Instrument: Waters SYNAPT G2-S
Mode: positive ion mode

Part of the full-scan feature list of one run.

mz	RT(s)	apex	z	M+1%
893.598	868	5.9e3	-	-
1021.108	868	5.1e3	-	-
1021.896	868	4.9e3	-	-
892.594	868	4.9e3	-	-
892.779	868	4.9e3	-	-
892.970	868	4.7e3	-	-
1100.425	868	4.6e3	-	-
892.651	868	4.3e3	-	-
1021.969	868	4.1e3	-	-
952.372	868	3.6e3	-	-
950.556	868	3.1e3	-	-
895.595	868	3.1e3	-	-
955.500	868	2.7e3	-	-
895.662	868	2.6e3	-	-
783.569	868	2.4e3	-	-
952.636	868	2.4e3	-	-
787.561	868	2.1e3	-	-
98.961	870	4.7e4	-	-
139.987	870	2.5e4	-	-
893.907	870	1.9e4	-	-
894.033	870	1.9e4	1	14
100.956	870	1.7e4	-	-
953.235	870	1.3e4	3	148
1021.322	870	1.3e4	-	-
841.384	870	1.2e4	-	-
841.267	870	1.1e4	-	-
953.768	870	9.1e3	-	-
141.983	870	8.8e3	-	-
893.660	870	8.2e3	2	165
894.284	870	7.9e3	-	-
953.164	870	7.6e3	3	262
840.384	870	6.0e3	-	-
1021.182	870	5.9e3	-	-
840.325	870	5.8e3	-	-
841.793	870	5.6e3	-	-
892.905	870	5.3e3	-	-
841.674	870	5.2e3	-	-
1099.650	870	5.2e3	-	-
1099.726	870	5.0e3	-	-
892.720	870	4.7e3	-	-
